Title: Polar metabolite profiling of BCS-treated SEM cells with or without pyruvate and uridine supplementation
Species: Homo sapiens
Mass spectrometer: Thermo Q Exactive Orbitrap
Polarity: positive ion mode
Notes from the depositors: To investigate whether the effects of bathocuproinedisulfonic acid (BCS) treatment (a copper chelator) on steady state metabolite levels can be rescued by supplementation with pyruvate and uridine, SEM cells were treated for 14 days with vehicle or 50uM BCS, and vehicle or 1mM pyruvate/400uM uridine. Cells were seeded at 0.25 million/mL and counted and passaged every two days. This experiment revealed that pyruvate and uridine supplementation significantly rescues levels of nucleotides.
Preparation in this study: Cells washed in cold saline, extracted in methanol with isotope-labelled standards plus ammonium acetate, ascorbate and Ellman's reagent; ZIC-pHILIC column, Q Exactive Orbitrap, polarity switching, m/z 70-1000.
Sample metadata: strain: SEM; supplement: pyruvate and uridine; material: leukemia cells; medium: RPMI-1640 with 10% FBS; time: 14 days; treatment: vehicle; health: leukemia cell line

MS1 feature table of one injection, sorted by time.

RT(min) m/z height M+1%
9.36 98.023 1.7e5 -
9.36 200.068 1.6e5 -
9.36 483.107 1.4e5 -
9.36 150.026 1.4e5 -
9.39 492.112 5.9e5 -
9.39 317.076 2.1e5 -
9.39 217.081 1.2e5 -
9.39 244.165 1.1e5 -
9.39 268.101 9.2e4 -
9.39 101.016 9.2e4 -
9.39 117.091 8.3e4 -
9.39 341.041 8.1e4 -
9.39 457.302 6.8e4 -
9.39 83.270 6.7e4 -
9.39 360.147 5.0e4 -
9.41 265.111 4.5e5 15
9.41 281.061 2.8e5 -
9.41 742.087 2.6e5 -
9.41 329.059 2.6e5 -
9.41 276.070 2.1e5 -
9.41 323.143 2.0e5 -
9.41 203.066 1.9e5 -
9.41 744.087 1.8e5 -
9.41 457.156 1.8e5 -
9.41 258.053 1.3e5 -
9.41 188.055 1.2e5 -
9.41 270.053 1.2e5 -
9.41 566.056 1.1e5 -
9.41 208.103 9.7e4 -
9.41 338.093 9.4e4 -
9.41 200.037 8.9e4 -
9.41 244.081 8.1e4 -
9.41 164.102 7.8e4 -
9.41 401.008 7.7e4 -
9.41 316.058 7.2e4 -
9.41 145.060 6.7e4 -
9.41 266.087 6.6e4 -
9.41 116.107 6.4e4 -
9.41 185.055 5.3e4 -
9.41 118.050 5.2e4 -
9.44 473.117 4.2e5 -
9.44 206.065 4.0e5 -
9.44 184.073 2.8e5 -
9.44 693.128 2.7e5 -
9.44 461.014 2.7e5 -
9.44 333.105 2.7e5 -
9.44 417.042 2.6e5 -
9.44 398.014 2.6e5 -
9.44 239.065 2.3e5 -
9.44 365.103 1.9e5 -
9.44 234.076 1.9e5 -
9.44 134.044 1.8e5 -
9.44 275.087 1.6e5 -
9.44 289.054 1.5e5 -
9.44 450.102 1.5e5 -
9.44 296.096 1.5e5 -
9.44 255.058 1.5e5 -
9.44 136.112 1.0e5 -
9.44 345.041 1.0e5 -
9.44 164.055 1.0e5 -
9.44 301.051 9.6e4 -
9.44 303.081 9.2e4 -
9.44 415.078 8.8e4 -
9.44 426.102 6.7e4 -
9.44 89.034 6.0e4 -
9.44 176.091 5.7e4 -
9.46 294.081 3.8e5 -
9.46 212.052 3.5e5 -
9.46 96.044 3.4e5 -
9.46 233.026 3.3e5 -
9.46 250.091 3.0e5 -
9.46 364.103 2.6e5 -
9.46 427.097 2.6e5 -
9.46 178.070 2.2e5 -
9.46 214.032 1.8e5 -
9.46 160.060 1.6e5 -
9.46 143.056 1.6e5 -
9.46 126.055 1.4e5 -
9.46 274.102 1.3e5 -
9.46 432.053 1.3e5 -
9.46 392.061 1.2e5 -
9.46 408.091 1.1e5 -
9.46 145.049 1.1e5 -
9.46 540.136 1.0e5 -
9.46 240.107 8.5e4 -
9.46 127.039 8.2e4 -
9.46 291.068 7.7e4 -
9.46 222.096 7.2e4 -
9.46 203.175 6.2e4 -
9.46 155.070 5.6e4 -
9.46 277.199 5.3e4 -
9.48 88.112 4.4e5 -
9.48 466.097 3.9e5 -
9.48 101.059 1.7e5 -
9.48 323.106 1.4e5 -
9.48 304.112 8.1e4 -
9.48 298.038 7.7e4 -
9.48 170.117 6.3e4 -
9.51 302.097 1.8e5 -
9.51 120.044 1.6e5 -
